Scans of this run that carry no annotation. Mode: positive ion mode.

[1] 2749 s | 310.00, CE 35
LARGE (>50%): [309.64]
SMALL (<15%): [267.70; 291.85; 268.77; 292.73; 251.86; 273.99; 282.04; 245.90; 235.91]

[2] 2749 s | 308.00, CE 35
LARGE (>50%): [307.61]
SMALL (<15%): [289.78; 290.73; 266.71; 249.90; 154.87; 98.87; 205.78; 271.74; 211.87]

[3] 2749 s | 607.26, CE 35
LARGE (>50%): [606.99]

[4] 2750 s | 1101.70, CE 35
LARGE (>50%): [666.09; 1044.07; 664.98; 1084.24]
MEDIUM (15-50%): [893.16]
SMALL (<15%): [647.96; 892.20; 646.89; 484.96; 485.93]

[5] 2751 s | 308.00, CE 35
LARGE (>50%): [307.65]
SMALL (<15%): [290.70; 279.78; 287.80; 266.83; 249.90; 215.76; 281.83; 272.77; 231.95]

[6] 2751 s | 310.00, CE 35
LARGE (>50%): [309.62]
SMALL (<15%): [267.70; 291.73; 251.86; 292.97; 281.75; 255.84; 290.98; 249.95; 247.02]

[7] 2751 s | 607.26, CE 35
LARGE (>50%): [606.96]

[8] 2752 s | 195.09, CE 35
LARGE (>50%): [134.88]

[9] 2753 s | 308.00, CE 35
LARGE (>50%): [307.61]
SMALL (<15%): [289.73; 290.78; 181.79; 279.80; 266.80; 170.88; 130.89; 273.08; 254.81]

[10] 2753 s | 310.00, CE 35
LARGE (>50%): [309.66]

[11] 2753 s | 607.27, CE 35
LARGE (>50%): [606.99]

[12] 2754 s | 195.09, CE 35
LARGE (>50%): [194.70]
SMALL (<15%): [176.83; 118.95; 134.83]

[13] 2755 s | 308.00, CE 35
LARGE (>50%): [307.64]
SMALL (<15%): [289.80; 290.77; 279.74; 162.85; 248.01; 227.05; 243.93; 271.82; 198.90]

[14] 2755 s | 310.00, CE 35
LARGE (>50%): [309.62]
SMALL (<15%): [267.72; 291.93; 263.79; 290.94; 268.77; 281.83; 274.06; 264.79; 292.76]

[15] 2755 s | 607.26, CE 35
LARGE (>50%): [607.03]

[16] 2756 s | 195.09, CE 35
LARGE (>50%): [194.71]
SMALL (<15%): [176.99]

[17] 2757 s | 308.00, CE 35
LARGE (>50%): [307.65]
SMALL (<15%): [289.72; 290.80; 266.71; 298.88; 272.11; 280.94; 183.97; 180.93; 206.98]

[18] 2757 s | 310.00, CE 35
LARGE (>50%): [309.62]
SMALL (<15%): [292.74; 300.88; 281.81; 274.26; 251.99; 193.92; 268.86; 249.88; 181.88]

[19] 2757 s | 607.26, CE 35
LARGE (>50%): [607.04]

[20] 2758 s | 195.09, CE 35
LARGE (>50%): [194.68]

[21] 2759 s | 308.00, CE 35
LARGE (>50%): [307.63]
SMALL (<15%): [265.73; 289.91; 272.72; 290.70; 299.36; 211.80; 221.89; 289.14; 251.00]

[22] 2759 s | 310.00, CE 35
LARGE (>50%): [309.61]
SMALL (<15%): [291.80; 292.86; 295.97; 291.01; 263.84; 252.00; 286.35; 264.81; 209.92]

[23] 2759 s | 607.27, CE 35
LARGE (>50%): [606.96]

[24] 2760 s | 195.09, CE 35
LARGE (>50%): [194.63]

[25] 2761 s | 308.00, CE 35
LARGE (>50%): [307.68]

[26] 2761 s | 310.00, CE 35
LARGE (>50%): [309.71]

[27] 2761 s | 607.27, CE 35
LARGE (>50%): [607.00]

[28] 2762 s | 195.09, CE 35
LARGE (>50%): [176.82]

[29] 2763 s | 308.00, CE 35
LARGE (>50%): [307.63]
SMALL (<15%): [265.72; 289.78; 290.91; 266.79; 280.00; 292.97; 299.73; 158.95; 146.90]

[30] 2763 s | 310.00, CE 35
LARGE (>50%): [309.62]
SMALL (<15%): [267.73; 292.10; 291.27; 287.88; 292.91; 251.24; 268.72; 282.13; 273.92]

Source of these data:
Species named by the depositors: Solanum lycopersicum
Acquired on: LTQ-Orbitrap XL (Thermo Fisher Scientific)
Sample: tissue: fruit; cultivar: Micro-Tom; dev stage: stage 2 fruit; ecotype: Micro-Tom; organism: Solanum lycopersicum
Project: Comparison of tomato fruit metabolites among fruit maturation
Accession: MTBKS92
